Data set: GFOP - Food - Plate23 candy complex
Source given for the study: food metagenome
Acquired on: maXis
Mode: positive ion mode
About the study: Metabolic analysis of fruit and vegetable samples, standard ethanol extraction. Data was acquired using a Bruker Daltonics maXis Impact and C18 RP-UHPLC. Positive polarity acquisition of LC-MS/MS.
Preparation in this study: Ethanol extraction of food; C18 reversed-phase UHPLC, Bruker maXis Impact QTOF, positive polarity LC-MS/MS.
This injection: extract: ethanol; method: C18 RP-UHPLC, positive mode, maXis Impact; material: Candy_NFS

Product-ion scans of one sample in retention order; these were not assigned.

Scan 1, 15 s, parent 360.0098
MZ | int
321.0453 | 145
279.0381 | 486
261.0277 | 607
243.0151 | 192
237.0273 | 192
219.0177 | 649
209.0496 | 206
207.0146 | 123
203.0540 | 181
201.0067 | 400
200.0434 | 528
191.0381 | 466
189.0061 | 538
182.9957 | 192
182.0358 | 280
177.0055 | 404
170.9975 | 280
163.0591 | 179
161.0275 | 252
158.9963 | 399
155.0267 | 245
146.0224 | 135
145.0491 | 538
140.0222 | 138
127.0382 | 1000
99.0439 | 114
97.0278 | 223
85.0283 | 317

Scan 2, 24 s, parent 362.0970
MZ | int
321.0479 | 73
291.0426 | 52
279.0381 | 126
261.0313 | 130
243.0143 | 42
219.0181 | 133
207.0167 | 44
203.0528 | 1000
201.0040 | 145
200.0442 | 98
191.0393 | 190
189.0069 | 111
185.0427 | 341
177.0063 | 66
170.9972 | 79
170.0336 | 81
163.0583 | 60
158.9987 | 91
155.0289 | 57
152.0233 | 41
146.0206 | 41
145.0492 | 285
127.0376 | 335
109.0312 | 52
99.0454 | 41
98.9747 | 51
97.0274 | 99
85.0288 | 254

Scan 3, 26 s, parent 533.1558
MZ | int
441.0936 | 127
399.0822 | 133
381.0661 | 50
362.0960 | 183
321.0526 | 93
297.0500 | 42
291.0360 | 44
282.0739 | 111
281.0706 | 772
279.0354 | 235
272.0644 | 264
261.0282 | 160
249.0247 | 44
219.0149 | 42
218.0580 | 56
209.0486 | 280
201.0452 | 85
200.0431 | 1000
191.0391 | 629
182.0326 | 82
170.0312 | 86
164.0336 | 76
155.0261 | 76
145.0523 | 86
127.0376 | 145

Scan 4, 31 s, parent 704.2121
MZ | int
366.1078 | 97
365.1056 | 1000
363.1002 | 22
362.0985 | 89
325.1114 | 30
281.0686 | 134
203.0528 | 98
191.0391 | 26
185.0420 | 49
163.0598 | 88
145.0491 | 121
127.0387 | 45

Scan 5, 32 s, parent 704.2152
MZ | int
366.1088 | 87
365.1066 | 1000
362.0964 | 122
281.0701 | 150
272.0651 | 70
203.0509 | 63
200.0471 | 45
185.0418 | 54
163.0605 | 68
145.0497 | 90
127.0393 | 45

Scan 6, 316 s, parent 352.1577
MZ | int
352.1544 | 135
337.1212 | 40
296.0998 | 49
271.1931 | 89
269.0775 | 40
260.0815 | 50
259.0844 | 49
258.0796 | 1000
244.0632 | 160
243.0571 | 126
230.0486 | 55
228.0328 | 62
203.1292 | 202
189.1148 | 50
188.1084 | 52
147.0655 | 59

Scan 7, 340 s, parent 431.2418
MZ | int
431.2390 | 1000
429.2186 | 99

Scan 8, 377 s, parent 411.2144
MZ | int
411.2137 | 1000
187.1112 | 42
135.0792 | 40
119.0862 | 105
107.0840 | 25

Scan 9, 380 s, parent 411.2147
MZ | int
411.2132 | 1000
272.2094 | 49
271.2061 | 139
189.1263 | 50
135.0821 | 55
119.0850 | 428
107.0869 | 60

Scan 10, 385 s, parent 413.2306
MZ | int
413.2303 | 1000
411.2273 | 40

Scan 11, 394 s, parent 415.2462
MZ | int
415.2466 | 1000
413.2289 | 424
397.2325 | 49

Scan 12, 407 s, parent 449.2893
MZ | int
357.2281 | 32
255.2098 | 106
186.1366 | 43
185.1321 | 209
174.1366 | 162
173.1323 | 1000

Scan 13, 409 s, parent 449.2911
MZ | int
447.2782 | 71
446.2603 | 38
256.2112 | 40
255.2106 | 122
199.1488 | 40
185.1301 | 146
174.1337 | 104
173.1318 | 1000
131.0871 | 73
130.9982 | 38

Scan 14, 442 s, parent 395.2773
MZ | int
395.2773 | 1000
255.2156 | 48
147.0834 | 53

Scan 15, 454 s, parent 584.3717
MZ | int
507.2621 | 84
469.2442 | 40
453.2514 | 30
452.2407 | 141
451.2358 | 563
434.2288 | 31
433.2265 | 149
415.2147 | 54
398.2455 | 31
397.7482 | 31
397.2437 | 183
396.7440 | 597
396.2419 | 1000
395.2093 | 101
377.1983 | 28
359.2596 | 33
359.1911 | 47
258.2295 | 109
257.2275 | 443
187.1487 | 69
176.1526 | 46
175.1485 | 138
167.0225 | 27
161.1314 | 56
149.1327 | 45
147.1155 | 35
123.1161 | 40
121.1021 | 27

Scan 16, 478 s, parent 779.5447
MZ | int
403.2718 | 43
402.2693 | 271
401.2675 | 1000
185.0788 | 44
184.0736 | 783
124.9995 | 21

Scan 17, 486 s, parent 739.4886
MZ | int
599.5065 | 37
474.3827 | 32
422.2729 | 31
401.2539 | 30
400.2541 | 230
399.2504 | 907
383.2450 | 26
382.2451 | 238
381.2395 | 1000

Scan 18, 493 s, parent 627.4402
MZ | int
625.0330 | 69
624.0280 | 346
542.0088 | 35
365.1051 | 33
344.2364 | 43
343.2253 | 174
327.2189 | 61
326.2185 | 259
325.2136 | 1000

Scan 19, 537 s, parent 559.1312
MZ | int
559.1317 | 1000
373.0926 | 29
365.1040 | 23
358.0685 | 49
357.0672 | 90
356.0699 | 38
355.0690 | 23
302.0607 | 32
301.0594 | 74
300.0642 | 29
299.0622 | 61
288.0058 | 22
287.0059 | 80
286.0123 | 23
285.0099 | 46
281.0533 | 19
227.0413 | 41
226.0538 | 17
225.0571 | 72
224.0609 | 44
223.0649 | 100
149.0484 | 22

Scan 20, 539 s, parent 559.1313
MZ | int
559.1294 | 1000
365.1014 | 45
358.0631 | 58
357.0707 | 131
356.0711 | 57
301.0614 | 73
300.0630 | 110
299.0596 | 88
288.0089 | 46
286.9991 | 47
285.0085 | 39
225.0611 | 81
224.0626 | 72
223.0640 | 37

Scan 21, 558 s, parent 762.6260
MZ | int
762.6226 | 880
760.5875 | 63
576.5030 | 77
575.5069 | 112
503.4148 | 86
502.4090 | 249
500.3941 | 96
497.3560 | 62
496.3928 | 55
365.1100 | 215
236.1499 | 80
185.0759 | 54
184.0738 | 1000

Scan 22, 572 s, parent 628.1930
MZ | int
445.1161 | 45
430.0899 | 49
429.0875 | 86
373.0882 | 81
372.1029 | 84
371.1024 | 262
361.0258 | 55
360.0296 | 76
359.0280 | 263
357.0685 | 168
356.0714 | 394
355.0702 | 1000
341.0207 | 53
301.0593 | 77
300.0621 | 189
299.0615 | 569
297.0847 | 74
287.0072 | 61
286.0097 | 101
285.0091 | 370
281.0528 | 102
266.9986 | 45
226.0444 | 46
225.0442 | 183
224.0643 | 172
223.0639 | 590
167.0545 | 79
73.0469 | 47

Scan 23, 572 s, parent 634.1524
MZ | int
634.1511 | 1000
432.0881 | 15
374.1031 | 25
373.0873 | 23
362.0271 | 36
361.0236 | 28
360.0257 | 16
359.0631 | 41
358.0673 | 70
357.0684 | 80
356.0735 | 43
355.0710 | 39
302.0574 | 24
301.0602 | 72
300.0617 | 46
299.0660 | 32
288.0138 | 43
287.0058 | 34
286.0092 | 34
285.0110 | 22
257.2273 | 28
227.0382 | 36
226.0416 | 29
225.0596 | 66
224.0642 | 37
223.0627 | 50
175.1449 | 19

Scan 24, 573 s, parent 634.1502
MZ | int
634.1515 | 1000
365.1245 | 63
359.0676 | 91
358.0658 | 80
357.0676 | 146
356.0707 | 63
302.0624 | 125
301.0612 | 168
286.0115 | 99
226.0493 | 59
225.0600 | 70

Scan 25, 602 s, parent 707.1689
MZ | int
707.1684 | 1000
431.0853 | 27
429.0917 | 15
373.0989 | 32
371.1045 | 28
365.1045 | 74
361.0243 | 36
360.0277 | 32
359.0708 | 17
359.0268 | 40
358.0701 | 38
357.0673 | 118
356.0710 | 63
355.0702 | 96
301.0621 | 60
300.0648 | 42
299.0618 | 66
287.0077 | 45
285.0095 | 38
281.0482 | 18
227.0432 | 17
226.0424 | 22
225.0603 | 43
225.0468 | 40
224.0652 | 23
223.0637 | 57
184.0745 | 24
167.0513 | 23

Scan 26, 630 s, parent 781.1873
MZ | int
781.1890 | 1000
447.1150 | 25
446.1196 | 19
431.0887 | 39
430.0875 | 27
429.0888 | 53
373.0929 | 61
372.1044 | 30
371.1028 | 51
361.0251 | 64
360.0263 | 41
359.0279 | 77
358.0710 | 39
357.0677 | 202
356.0714 | 158
355.0706 | 200
301.0608 | 57
300.0623 | 70
299.0622 | 107
287.0070 | 24
286.0111 | 24
285.0089 | 53
225.0463 | 52
224.0651 | 27
223.0643 | 86
185.0768 | 55
184.0731 | 755
167.0538 | 33

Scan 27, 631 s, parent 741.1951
MZ | int
739.6252 | 340
738.6229 | 781
601.5215 | 75
500.3913 | 126
475.3799 | 97
474.3805 | 238
429.0866 | 112
416.0366 | 112
415.0381 | 289
361.0314 | 133
360.0309 | 186
359.0274 | 642
356.0699 | 116
355.0698 | 146
344.9788 | 232
341.0194 | 109
301.0601 | 136
300.0649 | 292
299.0611 | 1000
285.0132 | 88
281.0507 | 139
240.0962 | 102
239.0945 | 394
225.0447 | 366
221.0880 | 119
195.0025 | 131
167.0534 | 369
149.0443 | 288

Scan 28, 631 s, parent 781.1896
MZ | int
781.1877 | 473
431.0947 | 24
430.0901 | 33
429.0887 | 30
372.1038 | 24
371.0968 | 30
361.0286 | 41
360.0289 | 64
359.0292 | 41
358.0728 | 31
357.0676 | 122
356.0705 | 85
355.0712 | 125
301.0582 | 54
300.0637 | 29
299.0623 | 82
287.0092 | 28
286.0109 | 27
285.0095 | 47
225.0549 | 34
224.0675 | 38
223.0651 | 78
185.0778 | 51
184.0730 | 1000
167.0551 | 46
73.0466 | 20

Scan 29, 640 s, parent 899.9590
MZ | int
899.9565 | 1000
897.8060 | 34
854.5991 | 46
853.6022 | 38
729.4891 | 35
670.9562 | 43
670.4506 | 49
641.9405 | 78
641.4283 | 40
612.4156 | 94
583.9008 | 34
583.3959 | 38
554.3693 | 49
525.8506 | 43
525.3531 | 49
496.8309 | 57
496.3308 | 72
467.8055 | 68
467.3062 | 116
438.2791 | 51
409.2687 | 47
371.2420 | 39
365.1047 | 69
273.1863 | 43
247.8133 | 35
215.1452 | 61
157.1037 | 33
99.0801 | 37

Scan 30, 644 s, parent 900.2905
MZ | int
900.2916 | 1000
853.5850 | 41
795.5453 | 31
728.4919 | 37
699.4843 | 33
679.4647 | 28
670.4622 | 36
641.4325 | 37
612.9110 | 36
612.4144 | 32
583.8926 | 40
583.4010 | 28
554.3734 | 92
525.8476 | 59
525.3498 | 61
496.8268 | 52
496.3263 | 66
467.3041 | 47
447.2924 | 35
438.2860 | 67
409.2654 | 46
365.1071 | 58
305.8742 | 37
215.1467 | 51
186.1219 | 35
157.1045 | 53
117.0905 | 35
99.0842 | 28

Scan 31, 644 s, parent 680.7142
MZ | int
680.7142 | 1000
678.3968 | 36
670.4662 | 36
641.9333 | 28
641.4366 | 29
612.4044 | 34
583.8906 | 42
583.3943 | 58
555.3723 | 29
554.8755 | 43
554.3775 | 64
553.3625 | 31
525.8467 | 27
525.3479 | 55
496.8349 | 71
496.3273 | 59
467.8091 | 70
467.3073 | 63
438.7925 | 60
438.2864 | 49
409.7710 | 46
409.2622 | 74
389.2528 | 42
380.2544 | 77
371.2410 | 29
351.2248 | 63
284.8114 | 39
117.0882 | 30

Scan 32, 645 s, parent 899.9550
MZ | int
899.9553 | 1000
853.5867 | 40
795.5444 | 27
679.4613 | 27
641.9352 | 38
641.4393 | 34
612.4149 | 34
583.8983 | 28
583.3942 | 57
554.3750 | 35
496.8332 | 45
496.3358 | 36
467.3008 | 42
447.2896 | 30
438.7866 | 28
438.2877 | 67
409.7676 | 31
409.2657 | 28
381.2514 | 25
380.2452 | 37
365.1053 | 26
228.8172 | 26
215.1459 | 34
186.1219 | 44
175.1363 | 40
117.0913 | 31
115.0773 | 26
99.0807 | 27

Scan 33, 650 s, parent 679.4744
MZ | int
677.4844 | 441
670.4559 | 339
642.4368 | 320
641.4352 | 396
621.4274 | 284
612.9096 | 367
583.8961 | 450
583.3862 | 418
554.8823 | 320
554.3754 | 1000
525.8534 | 562
525.3484 | 795
505.3357 | 323
496.8369 | 457
496.3286 | 709
467.8071 | 390
467.3023 | 594
467.2546 | 249
447.2838 | 284
438.2873 | 527
409.2663 | 556
389.2499 | 268
380.7436 | 390
380.2459 | 259
365.0978 | 262
313.2006 | 256
284.8145 | 332
186.1240 | 415

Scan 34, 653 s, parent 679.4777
MZ | int
670.9500 | 277
670.4510 | 422
641.9321 | 459
641.4313 | 340
621.4165 | 520
613.4142 | 303
612.9187 | 264
612.4160 | 686
583.8936 | 261
583.3919 | 609
554.8751 | 404
554.3757 | 512
525.8444 | 272
525.3578 | 475
505.3329 | 295
496.3322 | 847
473.9932 | 295
467.3084 | 760
447.2940 | 362
438.7867 | 404
438.2889 | 1000
410.2709 | 251
409.7641 | 499
409.2651 | 617
389.2494 | 501
380.2467 | 467
351.2220 | 406
186.1263 | 264

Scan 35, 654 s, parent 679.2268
MZ | int
670.4521 | 634
641.4310 | 476
621.4167 | 245
613.4180 | 260
612.9066 | 505
612.4110 | 361
583.3928 | 769
554.8785 | 242
526.3486 | 276
525.8462 | 453
525.3582 | 511
496.8322 | 345
496.3286 | 355
473.9795 | 240
467.8108 | 353
467.3088 | 824
447.2894 | 708
438.2887 | 1000
435.2812 | 266
429.2832 | 279
415.9421 | 258
410.2650 | 303
409.2640 | 792
380.2485 | 253
371.2442 | 250
365.1075 | 345
233.1710 | 232
117.0919 | 318

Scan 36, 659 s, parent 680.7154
MZ | int
680.7147 | 1000
670.9602 | 32
670.4576 | 33
641.9404 | 27
621.4182 | 42
613.4299 | 24
612.4120 | 36
583.8947 | 51
583.3975 | 58
563.3831 | 35
554.8702 | 36
554.3693 | 58
525.8500 | 30
525.3483 | 84
505.3402 | 29
496.3347 | 50
493.6664 | 23
467.3069 | 49
447.2976 | 28
438.7899 | 27
438.2870 | 38
409.7639 | 23
409.2660 | 37
389.2545 | 24
380.2491 | 56
351.2285 | 28
157.1049 | 25
117.0899 | 22

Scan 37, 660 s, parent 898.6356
MZ | int
853.5909 | 268
795.5408 | 259
728.5019 | 245
679.4681 | 283
671.4548 | 263
670.4505 | 484
641.4359 | 684
612.4159 | 401
583.9003 | 418
583.3885 | 505
555.3752 | 257
554.8745 | 454
554.3748 | 577
525.8483 | 288
525.3551 | 524
496.8340 | 332
496.3278 | 750
467.8107 | 299
467.3110 | 1000
438.2815 | 566
409.7642 | 321
409.2651 | 336
389.2613 | 336
380.2414 | 347
175.1306 | 303
157.1240 | 272
117.0895 | 391
99.0814 | 350

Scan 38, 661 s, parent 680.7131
MZ | int
680.7136 | 1000
642.4319 | 23
641.9403 | 36
641.4359 | 26
612.4116 | 55
611.4168 | 24
583.8873 | 36
583.3961 | 48
554.8734 | 41
554.3710 | 48
545.3632 | 22
525.8493 | 40
525.3488 | 56
496.8400 | 31
496.3319 | 48
473.9814 | 23
467.8123 | 24
467.3127 | 48
447.2929 | 27
438.7884 | 23
438.2873 | 55
435.2870 | 22
429.2817 | 23
409.7673 | 35
409.2707 | 47
389.2495 | 27
380.7519 | 27
380.2450 | 48

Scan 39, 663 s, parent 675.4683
MZ | int
670.4592 | 392
641.4309 | 443
621.4141 | 380
612.4088 | 711
583.3870 | 656
554.8735 | 754
554.3736 | 625
545.3744 | 377
525.8536 | 673
525.3522 | 694
496.8284 | 405
496.3337 | 881
487.3241 | 699
473.9839 | 583
467.8068 | 448
467.3088 | 790
447.2961 | 501
438.7888 | 446
438.2856 | 929
435.2847 | 440
416.2692 | 403
415.9383 | 519
409.7685 | 731
409.2661 | 921
380.2451 | 1000
365.1033 | 491
351.2292 | 395
157.1219 | 392

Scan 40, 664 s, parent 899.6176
MZ | int
899.6218 | 1000
853.5854 | 36
737.5024 | 53
728.4998 | 39
699.9797 | 38
670.4499 | 43
641.4384 | 56
612.9164 | 54
612.4145 | 81
583.3909 | 68
554.8721 | 41
554.3727 | 79
525.8521 | 48
525.3529 | 86
496.8318 | 46
496.3301 | 59
467.8160 | 52
467.3052 | 83
447.2934 | 38
438.7918 | 34
438.2872 | 84
409.2654 | 63
380.2466 | 50
351.2260 | 32
186.1235 | 53
175.1292 | 36
157.1223 | 34
117.0918 | 63

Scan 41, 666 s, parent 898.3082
MZ | int
853.5848 | 348
795.5468 | 283
699.9765 | 276
699.4724 | 458
670.9539 | 311
670.4545 | 277
641.9288 | 274
641.4344 | 490
621.4092 | 290
612.9172 | 327
612.4171 | 447
583.8998 | 369
583.3899 | 719
554.8747 | 300
554.3687 | 774
525.8568 | 355
525.3510 | 1000
496.8331 | 419
496.3277 | 729
467.3085 | 700
447.2924 | 350
438.2873 | 495
409.2711 | 435
380.2438 | 284
233.1748 | 253
186.1257 | 302
175.1359 | 329
117.0919 | 410

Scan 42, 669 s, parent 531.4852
MZ | int
531.4876 | 1000
529.4571 | 49
529.4050 | 45
365.1068 | 422
203.0494 | 77

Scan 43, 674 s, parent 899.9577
MZ | int
899.9547 | 1000
853.5864 | 34
795.5278 | 25
737.5082 | 30
699.4692 | 28
670.4554 | 24
641.9314 | 24
641.4310 | 30
612.9102 | 32
612.4130 | 35
583.8914 | 33
583.3937 | 66
554.8769 | 43
554.3711 | 87
525.8445 | 22
525.3509 | 56
496.8318 | 31
496.3246 | 66
467.8093 | 34
467.3055 | 75
447.2943 | 37
438.7864 | 22
438.2815 | 41
409.2664 | 57
389.2505 | 26
380.2458 | 43
157.0999 | 22
117.0898 | 26

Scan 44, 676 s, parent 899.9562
MZ | int
899.9544 | 1000
853.5857 | 25
795.5375 | 26
737.5002 | 19
670.9554 | 25
670.4578 | 22
641.9285 | 21
641.4355 | 24
612.9104 | 20
612.4130 | 39
583.8962 | 32
583.3920 | 35
554.8722 | 31
554.3676 | 42
525.8491 | 18
525.3492 | 51
496.8351 | 21
496.3264 | 51
467.8073 | 31
467.3085 | 56
447.3003 | 20
438.7920 | 20
438.2903 | 41
409.7717 | 38
409.2650 | 36
380.2495 | 37
351.2253 | 22
186.1239 | 23

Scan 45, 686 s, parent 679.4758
MZ | int
679.4659 | 593
677.4730 | 623
677.4132 | 375
670.9513 | 720
670.4454 | 428
641.4442 | 422
621.4111 | 366
612.9213 | 322
612.4146 | 604
583.8953 | 451
583.3938 | 543
554.3758 | 1000
545.3635 | 327
525.8555 | 469
525.3578 | 785
496.8297 | 528
496.3316 | 977
468.3107 | 384
467.8095 | 445
467.3118 | 929
447.2945 | 316
438.7845 | 608
438.2857 | 799
409.2658 | 961
380.2446 | 696
342.2188 | 313
313.2023 | 460
186.1243 | 439

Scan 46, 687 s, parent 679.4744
MZ | int
677.4929 | 353
677.4349 | 439
670.4545 | 561
641.4329 | 708
612.9239 | 414
612.4174 | 725
583.8941 | 456
583.3897 | 911
555.3752 | 286
554.8694 | 647
554.3672 | 822
525.8511 | 572
525.3491 | 895
505.3427 | 344
496.8339 | 403
496.3296 | 645
468.3134 | 392
467.8153 | 333
467.3103 | 422
447.2940 | 605
438.7858 | 392
438.2799 | 678
435.2850 | 433
409.2683 | 1000
389.2541 | 589
380.7604 | 283
380.2451 | 500
175.1291 | 355

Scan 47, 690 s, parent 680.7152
MZ | int
680.7145 | 1000
678.4870 | 24
677.4885 | 27
670.4579 | 21
641.9438 | 30
641.4403 | 23
612.4155 | 19
583.3969 | 33
563.3754 | 17
554.8691 | 28
554.3784 | 47
525.8520 | 36
525.3521 | 51
505.3315 | 19
497.3325 | 20
496.8363 | 19
496.3264 | 32
467.3053 | 47
447.2893 | 17
438.7893 | 20
438.2839 | 46
409.7692 | 29
409.2632 | 68
380.2452 | 39
351.2325 | 17
342.2241 | 17
273.1826 | 17
186.1235 | 20

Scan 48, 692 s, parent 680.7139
MZ | int
680.7152 | 1000
677.4870 | 22
670.9535 | 24
670.4498 | 19
642.4402 | 18
641.4334 | 26
621.4241 | 19
612.4152 | 20
584.3937 | 16
583.3965 | 43
554.8822 | 18
554.3690 | 41
525.8540 | 26
525.3416 | 36
496.8326 | 20
496.3288 | 49
467.8073 | 31
467.3125 | 46
447.2947 | 17
438.7911 | 16
438.2864 | 34
415.9401 | 16
409.2662 | 44
389.2478 | 21
380.7516 | 15
380.2451 | 31
371.2428 | 16
313.1981 | 22

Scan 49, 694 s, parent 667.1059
MZ | int
667.1054 | 1000
652.1003 | 59
423.7665 | 46
423.2700 | 48
365.1027 | 47

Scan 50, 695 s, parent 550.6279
MZ | int
550.6287 | 1000
547.3621 | 29
80.9485 | 33

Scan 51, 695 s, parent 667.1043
MZ | int
667.1038 | 1000
651.7743 | 46
651.4388 | 65
649.4048 | 46
622.0284 | 34
452.2855 | 33
365.0964 | 54
117.0923 | 33
108.0852 | 33
